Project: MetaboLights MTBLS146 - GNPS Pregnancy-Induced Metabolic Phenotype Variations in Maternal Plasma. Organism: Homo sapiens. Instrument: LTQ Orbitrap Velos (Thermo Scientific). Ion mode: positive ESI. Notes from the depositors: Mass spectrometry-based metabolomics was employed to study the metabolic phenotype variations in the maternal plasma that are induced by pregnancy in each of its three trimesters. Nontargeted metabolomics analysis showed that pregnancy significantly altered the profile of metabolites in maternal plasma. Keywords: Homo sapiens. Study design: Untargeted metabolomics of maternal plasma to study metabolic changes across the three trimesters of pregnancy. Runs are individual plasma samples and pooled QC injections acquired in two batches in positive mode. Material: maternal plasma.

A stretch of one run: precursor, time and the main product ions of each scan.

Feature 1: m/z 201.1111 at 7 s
strong (>30%): 111.080 129.003 183.106
medium (5-30%): 146.986 169.001
weak (<5%): 153.120 155.012 156.976 165.116 173.111

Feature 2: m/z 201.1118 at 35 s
strong (>30%): 111.103 129.101 183.084
medium (5-30%): 147.099 169.031
weak (<5%): 153.092 155.061 157.049 165.123 173.080

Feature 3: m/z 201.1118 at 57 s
strong (>30%): 129.102 183.106
medium (5-30%): 101.137 111.121 147.101 169.041
weak (<5%): 153.127 155.031 157.030 165.146 173.102

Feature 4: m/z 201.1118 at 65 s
strong (>30%): 111.137 129.102 183.147
medium (5-30%): 147.105 169.040
weak (<5%): 153.108 155.075 157.063 165.154 173.068

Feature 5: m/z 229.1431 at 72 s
strong (>30%): 129.102 147.081 211.151
medium (5-30%): 111.107 141.087 193.160
weak (<5%): 197.044

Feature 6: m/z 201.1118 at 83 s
strong (>30%): 111.111 129.085 183.120
medium (5-30%): 147.113 169.046
weak (<5%): 101.141 155.066 156.988 165.147 173.111

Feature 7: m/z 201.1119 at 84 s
strong (>30%): 111.101 129.063 183.094
medium (5-30%): 147.074 169.008
weak (<5%): 101.127 155.035 157.009 165.075 173.058

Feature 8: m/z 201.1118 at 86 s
strong (>30%): 129.100 183.120
medium (5-30%): 111.099 147.088 169.007
weak (<5%): 155.100 157.039 165.108 173.074

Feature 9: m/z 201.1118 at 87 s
strong (>30%): 111.122 129.092 183.126
medium (5-30%): 147.080 169.020
weak (<5%): 101.091 153.195 155.094 157.083 165.134 173.058

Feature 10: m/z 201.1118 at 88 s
strong (>30%): 129.059 183.078
medium (5-30%): 111.092 147.028 169.006
weak (<5%): 101.114 153.110 155.108 157.045 165.071 173.015

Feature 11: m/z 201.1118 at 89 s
strong (>30%): 111.108 129.066 183.097
medium (5-30%): 147.073 169.032
weak (<5%): 101.101 153.140 155.039 156.993 165.185 173.064

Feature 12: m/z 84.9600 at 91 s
strong (>30%): 57.036
medium (5-30%): 55.002 56.072 59.025
weak (<5%): 73.078

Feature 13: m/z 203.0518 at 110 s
strong (>30%): 143.075
medium (5-30%): 81.070 185.102
weak (<5%): 135.034

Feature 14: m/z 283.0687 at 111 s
strong (>30%): 152.945 239.046
medium (5-30%): 157.128 214.834 217.104 219.090 222.967 224.884
weak (<5%): 140.947 244.989 246.887 251.113 265.107

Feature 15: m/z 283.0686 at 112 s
strong (>30%): 152.953 239.061
medium (5-30%): 217.171 219.149
weak (<5%): 140.920 157.147 214.811 223.074 240.082 251.166 265.194

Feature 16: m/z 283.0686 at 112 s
strong (>30%): 152.994 239.070
medium (5-30%): 217.063 219.148
weak (<5%): 140.968 157.142 214.985 223.024 224.267 240.134 251.195 253.160 265.148

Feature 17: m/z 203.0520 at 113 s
strong (>30%): 143.039 185.066
medium (5-30%): 174.994 186.210
weak (<5%): 157.177 173.074

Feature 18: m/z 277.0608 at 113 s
strong (>30%): 259.174
medium (5-30%): 96.976 156.000 161.107 190.151 204.218 209.023 216.998 219.104 230.983 233.149 235.227 246.313 257.115

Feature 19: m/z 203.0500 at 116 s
strong (>30%): 143.009 185.009
medium (5-30%): 150.003 158.190 159.800 175.148
weak (<5%): 115.111 157.101 172.851

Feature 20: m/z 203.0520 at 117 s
strong (>30%): 133.157 143.126 158.179 172.105 185.095
medium (5-30%): 132.085 159.129 160.133 175.172
weak (<5%): 116.850 121.117 146.156 157.105

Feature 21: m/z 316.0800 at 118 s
strong (>30%): 182.098 239.239
medium (5-30%): 195.237 211.215 225.265 253.298 271.205
weak (<5%): 199.217 207.213 213.237 255.317

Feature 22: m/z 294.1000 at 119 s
strong (>30%): 160.100 161.064
medium (5-30%): 132.093 133.082 247.139 248.160

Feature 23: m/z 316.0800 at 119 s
strong (>30%): 239.205 271.189
medium (5-30%): 195.191 207.200 211.185 213.240 225.219 253.261 255.306 258.181
weak (<5%): 183.168 199.204 212.228 297.162

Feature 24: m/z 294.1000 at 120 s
strong (>30%): 160.087 161.066
medium (5-30%): 132.134 133.099 248.176
weak (<5%): 247.181

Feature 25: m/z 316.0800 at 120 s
strong (>30%): 239.203 256.295 271.193
medium (5-30%): 154.158 156.199 183.125 195.154 207.174 211.188 213.187 225.187 253.238 255.211 258.200

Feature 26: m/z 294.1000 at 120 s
strong (>30%): 160.076 161.064
medium (5-30%): 132.098 133.077 247.155 248.140

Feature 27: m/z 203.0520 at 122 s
strong (>30%): 88.062 133.120 143.049 172.111 185.092
medium (5-30%): 72.007 146.069 157.097 160.130 175.102
weak (<5%): 129.019 131.155 159.091 171.094

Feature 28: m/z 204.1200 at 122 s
strong (>30%): 85.082 145.066
medium (5-30%): 144.114

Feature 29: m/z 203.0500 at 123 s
strong (>30%): 100.123 143.145 185.119
medium (5-30%): 88.101 115.122 126.105 130.027 132.170 147.095 150.150 158.124 160.166 175.174 188.132

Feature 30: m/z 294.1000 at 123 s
strong (>30%): 160.089 161.032
medium (5-30%): 132.085 133.069 247.150 248.139
